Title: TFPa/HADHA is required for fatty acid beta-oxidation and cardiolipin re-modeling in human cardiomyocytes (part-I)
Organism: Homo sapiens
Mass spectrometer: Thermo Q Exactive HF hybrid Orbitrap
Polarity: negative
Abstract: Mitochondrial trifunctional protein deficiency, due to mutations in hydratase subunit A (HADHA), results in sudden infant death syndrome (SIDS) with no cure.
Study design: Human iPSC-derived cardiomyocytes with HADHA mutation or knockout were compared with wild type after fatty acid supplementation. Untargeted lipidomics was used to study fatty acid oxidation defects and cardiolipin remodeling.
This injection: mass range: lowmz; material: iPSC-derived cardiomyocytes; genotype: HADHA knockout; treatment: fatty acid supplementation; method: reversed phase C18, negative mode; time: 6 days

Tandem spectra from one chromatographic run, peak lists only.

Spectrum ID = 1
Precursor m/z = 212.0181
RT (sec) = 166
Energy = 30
# m/z rel_int
92.0494 29
136.0426 20
141.0005 29
146.0966 46
148.1122 100
156.0116 22

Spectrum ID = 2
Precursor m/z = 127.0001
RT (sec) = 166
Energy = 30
# m/z rel_int
74.8940 100

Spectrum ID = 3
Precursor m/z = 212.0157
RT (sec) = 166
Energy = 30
# m/z rel_int
92.0494 26
136.0427 20
141.0005 29
146.0965 43
148.1122 100
156.0114 18

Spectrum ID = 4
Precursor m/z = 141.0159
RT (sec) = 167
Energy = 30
# m/z rel_int
104.6264 43
141.0190 100

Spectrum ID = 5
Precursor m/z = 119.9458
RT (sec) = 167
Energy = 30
# m/z rel_int
120.0195 9
120.0555 100

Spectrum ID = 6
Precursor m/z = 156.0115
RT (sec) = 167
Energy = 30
# m/z rel_int
79.9797 2
92.0493 37
156.0115 100

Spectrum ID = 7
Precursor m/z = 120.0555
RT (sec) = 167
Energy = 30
# m/z rel_int
82.5383 5
107.2450 5
111.0161 5
120.0554 100

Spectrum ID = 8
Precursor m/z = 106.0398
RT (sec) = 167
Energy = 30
# m/z rel_int
101.2125 3
106.0399 100

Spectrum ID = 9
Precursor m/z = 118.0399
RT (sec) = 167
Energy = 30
# m/z rel_int
91.0291 37
100.9246 21
118.0398 100

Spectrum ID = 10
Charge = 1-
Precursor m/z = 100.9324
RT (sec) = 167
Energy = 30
# m/z rel_int
90.9005 1
100.9323 100

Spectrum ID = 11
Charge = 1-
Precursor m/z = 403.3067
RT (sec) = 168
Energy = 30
# m/z rel_int
70.9860 76
115.0619 66
116.9712 100
300.1418 87

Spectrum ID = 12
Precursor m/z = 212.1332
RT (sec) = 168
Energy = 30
# m/z rel_int
92.0494 27
134.0272 6
136.0429 18
141.0003 27
146.0966 45
148.1122 100
156.0118 18

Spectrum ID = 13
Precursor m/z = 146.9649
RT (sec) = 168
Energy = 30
# m/z rel_int
82.3361 87
111.5148 90
112.5793 100
141.4202 93

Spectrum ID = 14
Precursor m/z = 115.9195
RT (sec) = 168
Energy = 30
# m/z rel_int
89.0133 58
99.9248 14
104.8935 8
115.9195 100

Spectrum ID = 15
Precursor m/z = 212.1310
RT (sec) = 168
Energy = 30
# m/z rel_int
92.0493 26
136.0427 22
141.0004 27
146.0966 44
148.1122 100
156.0114 20

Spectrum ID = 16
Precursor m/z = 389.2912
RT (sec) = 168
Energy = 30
# m/z rel_int
72.7513 63
92.3654 57
94.2512 56
137.0196 64
148.4862 60
157.8704 60
167.5578 58
220.7377 100
224.9341 87
331.5418 60

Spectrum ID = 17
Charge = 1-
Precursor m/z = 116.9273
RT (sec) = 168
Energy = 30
# m/z rel_int
90.0083 3
99.9245 21
116.9272 100

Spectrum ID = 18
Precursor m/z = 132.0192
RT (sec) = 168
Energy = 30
# m/z rel_int
76.5067 28
77.0131 93
91.0288 100

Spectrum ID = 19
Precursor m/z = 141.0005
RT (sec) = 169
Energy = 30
# m/z rel_int
70.6072 88
76.0998 88
105.1748 100
116.1766 88
117.8300 87

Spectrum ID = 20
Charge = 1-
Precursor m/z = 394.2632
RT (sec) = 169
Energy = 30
# m/z rel_int
121.7588 94
212.0975 100
220.7475 100

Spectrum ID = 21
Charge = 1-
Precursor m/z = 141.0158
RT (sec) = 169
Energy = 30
# m/z rel_int
114.0085 100
131.2875 68
135.5921 68
138.4962 67

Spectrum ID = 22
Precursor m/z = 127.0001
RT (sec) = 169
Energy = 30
# m/z rel_int
80.0808 100

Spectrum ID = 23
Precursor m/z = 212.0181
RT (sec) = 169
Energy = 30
# m/z rel_int
92.0493 30
134.0272 6
136.0428 21
141.0007 34
146.0966 47
148.1122 100
156.0115 20

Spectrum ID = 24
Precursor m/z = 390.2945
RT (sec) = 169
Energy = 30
# m/z rel_int
113.9305 66
119.9456 100
163.8335 77
217.9994 88

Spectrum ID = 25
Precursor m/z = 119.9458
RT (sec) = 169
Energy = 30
# m/z rel_int
79.0291 100

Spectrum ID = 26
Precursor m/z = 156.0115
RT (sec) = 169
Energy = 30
# m/z rel_int
78.9723 2
79.9799 2
92.0493 39
129.0445 2
156.0115 100

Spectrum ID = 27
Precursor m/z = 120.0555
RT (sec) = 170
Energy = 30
# m/z rel_int
116.3748 6
120.0555 100

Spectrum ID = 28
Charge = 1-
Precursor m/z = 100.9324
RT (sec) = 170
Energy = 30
# m/z rel_int
71.8794 1
100.9324 100

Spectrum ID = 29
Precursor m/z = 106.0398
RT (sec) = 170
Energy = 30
# m/z rel_int
90.0089 4
103.8960 3
106.0399 100

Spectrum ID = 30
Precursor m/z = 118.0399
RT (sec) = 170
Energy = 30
# m/z rel_int
91.0288 56
100.9246 45
118.0397 100

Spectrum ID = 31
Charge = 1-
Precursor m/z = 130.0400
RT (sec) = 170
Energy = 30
# m/z rel_int
89.0134 37
99.7465 10
130.0401 100

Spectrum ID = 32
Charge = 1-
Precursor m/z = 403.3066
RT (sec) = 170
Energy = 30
# m/z rel_int
116.9707 99
226.9863 98
260.2226 100
282.7560 93

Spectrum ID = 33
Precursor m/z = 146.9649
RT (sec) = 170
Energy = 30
# m/z rel_int
88.9502 100

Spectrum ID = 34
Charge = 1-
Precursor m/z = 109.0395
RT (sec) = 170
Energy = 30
# m/z rel_int
80.9567 13
86.2771 13
109.0396 100

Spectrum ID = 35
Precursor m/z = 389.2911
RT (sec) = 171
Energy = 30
# m/z rel_int
219.4088 100
224.9328 53
255.4560 60
286.0158 52
303.0759 46

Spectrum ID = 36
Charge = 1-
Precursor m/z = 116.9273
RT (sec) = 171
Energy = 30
# m/z rel_int
90.0084 3
99.9245 26
116.9272 100

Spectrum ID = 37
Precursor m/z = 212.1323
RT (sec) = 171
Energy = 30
# m/z rel_int
92.0493 28
136.0427 22
141.0004 28
146.0965 44
148.1122 100
156.0113 21

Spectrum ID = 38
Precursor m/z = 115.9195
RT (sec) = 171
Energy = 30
# m/z rel_int
89.0133 71
115.9197 100

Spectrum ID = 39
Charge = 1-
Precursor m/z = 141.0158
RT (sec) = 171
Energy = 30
# m/z rel_int
79.2417 72
82.8207 75
90.7964 71
91.1174 81
108.4531 100

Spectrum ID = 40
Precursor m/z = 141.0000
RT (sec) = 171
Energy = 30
# m/z rel_int
72.3343 100

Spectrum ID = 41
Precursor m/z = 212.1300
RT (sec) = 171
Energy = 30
# m/z rel_int
92.0493 28
136.0427 22
141.0004 26
146.0965 44
148.1122 100
156.0114 20

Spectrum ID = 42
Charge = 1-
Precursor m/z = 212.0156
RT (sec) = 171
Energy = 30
# m/z rel_int
92.0493 26
136.0428 20
141.0005 27
146.0966 47
148.1122 100
156.0116 22
212.0131 7

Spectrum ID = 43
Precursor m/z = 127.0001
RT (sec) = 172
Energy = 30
# m/z rel_int
82.6915 100
107.1696 94
111.7580 90
116.8881 94

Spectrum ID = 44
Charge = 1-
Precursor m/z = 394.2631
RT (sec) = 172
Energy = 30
# m/z rel_int
99.3096 46
117.2128 48
190.4250 42
218.3094 100

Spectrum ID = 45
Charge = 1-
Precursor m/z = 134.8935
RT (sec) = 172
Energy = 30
# m/z rel_int
94.1303 2
99.9245 2
134.8936 100

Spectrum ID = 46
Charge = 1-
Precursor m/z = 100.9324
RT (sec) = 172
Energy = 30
# m/z rel_int
99.9246 83
100.9323 100
100.9663 2

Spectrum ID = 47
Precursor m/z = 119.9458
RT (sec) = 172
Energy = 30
# m/z rel_int
103.8911 100

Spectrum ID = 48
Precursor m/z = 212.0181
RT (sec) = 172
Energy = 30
# m/z rel_int
92.0493 25
136.0427 20
141.0004 30
146.0964 46
148.1122 100
156.0117 19

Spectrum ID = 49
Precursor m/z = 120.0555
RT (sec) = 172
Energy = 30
# m/z rel_int
72.0089 5
80.6565 5
81.8108 5
91.1806 5
113.3750 5
120.0554 100

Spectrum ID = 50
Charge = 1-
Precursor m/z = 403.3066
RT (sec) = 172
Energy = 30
# m/z rel_int
72.9692 60
159.0050 51
214.1149 49
220.2324 100
403.3082 81

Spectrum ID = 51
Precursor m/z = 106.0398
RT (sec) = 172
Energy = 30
# m/z rel_int
79.0288 3
82.1419 3
83.6761 3
106.0399 100

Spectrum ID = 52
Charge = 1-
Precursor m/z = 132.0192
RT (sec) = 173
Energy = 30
# m/z rel_int
72.1468 20
77.0132 100
87.3122 22
91.0287 44

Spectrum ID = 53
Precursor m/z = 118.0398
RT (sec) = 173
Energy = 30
# m/z rel_int
91.0289 74
100.9248 42
103.9014 10
118.0400 100

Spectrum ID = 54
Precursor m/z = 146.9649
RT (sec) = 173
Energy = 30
# m/z rel_int
81.2695 94
92.6038 98
123.0969 100

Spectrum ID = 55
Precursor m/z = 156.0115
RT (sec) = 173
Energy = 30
# m/z rel_int
78.9722 2
79.9798 2
92.0493 38
129.0444 3
156.0116 100

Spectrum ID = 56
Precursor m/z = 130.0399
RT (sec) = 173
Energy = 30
# m/z rel_int
89.0134 39
108.5156 11
130.0399 100

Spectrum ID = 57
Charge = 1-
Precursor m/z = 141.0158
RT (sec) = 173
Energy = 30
# m/z rel_int
75.3581 21
112.5502 22
114.0084 34
120.2017 23
141.0191 100

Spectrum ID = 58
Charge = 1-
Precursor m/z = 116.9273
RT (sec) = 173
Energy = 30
# m/z rel_int
90.0085 3
99.9246 23
116.9272 100

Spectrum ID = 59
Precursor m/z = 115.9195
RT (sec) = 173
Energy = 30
# m/z rel_int
89.0132 79
99.9243 22
115.9193 100

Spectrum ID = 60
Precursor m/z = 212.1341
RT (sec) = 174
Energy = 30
# m/z rel_int
92.0493 32
136.0428 18
141.0004 33
146.0965 48
148.1122 100
156.0115 21

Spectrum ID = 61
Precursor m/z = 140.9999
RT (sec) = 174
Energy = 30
# m/z rel_int
96.2675 85
110.8386 100
115.8462 78

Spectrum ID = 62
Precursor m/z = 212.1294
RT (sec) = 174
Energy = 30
# m/z rel_int
92.0493 28
134.0269 8
136.0426 19
141.0005 33
146.0965 42
148.1122 100
156.0115 20

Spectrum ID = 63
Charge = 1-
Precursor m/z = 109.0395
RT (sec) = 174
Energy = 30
# m/z rel_int
71.8943 10
82.0286 46
109.0396 100

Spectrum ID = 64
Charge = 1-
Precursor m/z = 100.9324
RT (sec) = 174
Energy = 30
# m/z rel_int
79.8711 1
80.8730 1
100.9324 100

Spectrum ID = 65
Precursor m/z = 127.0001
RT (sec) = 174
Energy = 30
# m/z rel_int
98.9489 100

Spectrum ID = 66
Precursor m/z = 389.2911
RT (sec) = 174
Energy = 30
# m/z rel_int
90.9527 57
133.7539 58
195.7918 64
220.3089 100
220.3300 71
224.1640 57

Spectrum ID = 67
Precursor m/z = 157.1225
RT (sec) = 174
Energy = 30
# m/z rel_int
98.9379 29
113.9251 80
130.0401 5
157.1224 100

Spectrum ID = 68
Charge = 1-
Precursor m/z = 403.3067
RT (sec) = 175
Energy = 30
# m/z rel_int
73.9815 15
112.0749 17
116.9711 23
122.0581 17
174.0217 17
178.9915 15
219.1894 26
227.7599 16
403.3067 100

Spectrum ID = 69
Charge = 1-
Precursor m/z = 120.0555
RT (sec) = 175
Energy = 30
# m/z rel_int
71.0748 6
85.5560 7
96.5031 6
110.2583 6
120.0556 100

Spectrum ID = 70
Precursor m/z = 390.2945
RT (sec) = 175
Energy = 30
# m/z rel_int
79.9446 87
93.1169 79
119.9460 100
121.9827 68
181.8299 88
249.2943 70
293.1263 76

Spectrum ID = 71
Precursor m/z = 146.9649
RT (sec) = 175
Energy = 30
# m/z rel_int
73.6492 88
76.9486 97
91.4341 86
121.7008 100

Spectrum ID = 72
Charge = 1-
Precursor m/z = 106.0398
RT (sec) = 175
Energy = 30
# m/z rel_int
93.2943 3
94.5882 3
94.7315 3
106.0399 100

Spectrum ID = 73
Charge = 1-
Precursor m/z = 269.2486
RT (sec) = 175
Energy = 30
# m/z rel_int
187.0098 1
269.2487 100

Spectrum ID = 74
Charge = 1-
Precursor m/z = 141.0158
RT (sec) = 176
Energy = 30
# m/z rel_int
90.0753 45
114.0088 61
141.0190 100

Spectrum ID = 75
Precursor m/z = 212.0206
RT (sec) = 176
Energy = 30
# m/z rel_int
92.0493 27
134.0268 6
136.0426 18
141.0005 30
146.0965 47
148.1122 100
156.0115 22

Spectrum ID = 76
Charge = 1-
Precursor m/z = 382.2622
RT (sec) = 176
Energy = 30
# m/z rel_int
102.4977 62
118.3176 61
124.0419 66
220.7271 100

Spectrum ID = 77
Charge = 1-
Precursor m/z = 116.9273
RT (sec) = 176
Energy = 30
# m/z rel_int
90.0083 2
99.9246 23
116.9272 100

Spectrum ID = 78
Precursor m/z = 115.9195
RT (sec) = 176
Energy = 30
# m/z rel_int
89.0134 32
99.9245 23
115.9197 100

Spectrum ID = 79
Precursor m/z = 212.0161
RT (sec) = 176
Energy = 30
# m/z rel_int
92.0493 28
134.0271 5
136.0427 22
141.0004 31
146.0965 42
148.1122 100
156.0116 21

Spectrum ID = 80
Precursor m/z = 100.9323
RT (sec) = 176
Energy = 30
# m/z rel_int
73.0199 1
100.9324 100

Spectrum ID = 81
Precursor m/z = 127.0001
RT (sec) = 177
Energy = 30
# m/z rel_int
84.5925 100
110.0486 97

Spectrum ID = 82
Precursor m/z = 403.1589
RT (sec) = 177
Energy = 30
# m/z rel_int
92.7137 10
118.6434 10
151.6238 11
166.0839 10
178.5333 11
191.4870 10
207.0614 10
213.8710 100
389.6200 14

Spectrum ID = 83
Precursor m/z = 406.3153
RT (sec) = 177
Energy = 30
# m/z rel_int
78.6065 90
80.7935 88
104.7378 86
108.0485 92
125.1547 91
133.5885 100

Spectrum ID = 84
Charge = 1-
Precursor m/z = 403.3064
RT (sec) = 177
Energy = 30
# m/z rel_int
93.7951 11
97.3561 12
100.5483 10
137.8229 11
199.4287 12
214.0542 100

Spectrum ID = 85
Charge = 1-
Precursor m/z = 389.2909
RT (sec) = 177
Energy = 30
# m/z rel_int
81.0678 43
88.3841 50
106.6536 47
139.8494 47
142.2913 51
146.8702 56
153.7715 48
217.6003 100

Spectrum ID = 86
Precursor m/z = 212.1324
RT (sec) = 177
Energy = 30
# m/z rel_int
92.0493 28
134.0271 6
136.0427 21
141.0005 25
146.0965 46
148.1122 100
156.0116 20

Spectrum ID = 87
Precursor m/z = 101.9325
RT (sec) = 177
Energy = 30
# m/z rel_int
70.4486 4
71.7375 4
88.3367 3
97.3188 4
98.2604 3
101.9325 100

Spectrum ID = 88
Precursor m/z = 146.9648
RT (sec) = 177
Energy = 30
# m/z rel_int
74.0235 97
99.8794 76
121.4957 100

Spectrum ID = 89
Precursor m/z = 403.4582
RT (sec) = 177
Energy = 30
# m/z rel_int
111.8405 23
213.3783 32
217.9798 100
257.6156 23

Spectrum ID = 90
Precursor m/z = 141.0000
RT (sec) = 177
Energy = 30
# m/z rel_int
77.8960 81
82.8990 100
115.9200 79

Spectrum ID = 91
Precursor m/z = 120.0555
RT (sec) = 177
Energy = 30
# m/z rel_int
110.9317 6
120.0556 100

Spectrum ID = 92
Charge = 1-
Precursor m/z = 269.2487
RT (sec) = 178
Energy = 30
# m/z rel_int
217.5933 2
269.2486 100

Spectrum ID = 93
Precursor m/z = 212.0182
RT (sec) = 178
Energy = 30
# m/z rel_int
92.0492 31
134.0269 7
136.0428 21
141.0004 30
146.0966 46
148.1122 100
156.0115 23

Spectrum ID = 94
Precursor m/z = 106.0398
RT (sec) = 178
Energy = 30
# m/z rel_int
78.5399 3
96.0611 2
102.4112 3
106.0400 100

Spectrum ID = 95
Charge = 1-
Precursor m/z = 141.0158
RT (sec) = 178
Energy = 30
# m/z rel_int
76.4078 100
77.4597 95
120.1404 96

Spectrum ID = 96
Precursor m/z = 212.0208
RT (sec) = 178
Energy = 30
# m/z rel_int
92.0493 28
134.0270 6
136.0428 19
141.0004 28
146.0966 43
148.1122 100
156.0116 20

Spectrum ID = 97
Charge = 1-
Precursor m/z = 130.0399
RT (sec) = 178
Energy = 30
# m/z rel_int
89.0131 22
107.5362 11
130.0397 100

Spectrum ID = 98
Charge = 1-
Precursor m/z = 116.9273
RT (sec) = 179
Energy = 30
# m/z rel_int
90.0084 3
99.9246 23
116.9272 100

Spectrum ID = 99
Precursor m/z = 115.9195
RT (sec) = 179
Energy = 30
# m/z rel_int
70.0563 10
89.0134 81
115.9196 100

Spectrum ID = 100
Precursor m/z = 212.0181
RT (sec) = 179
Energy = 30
# m/z rel_int
92.0494 29
134.0264 8
136.0427 24
141.0005 29
146.0965 45
148.1122 100
156.0115 22
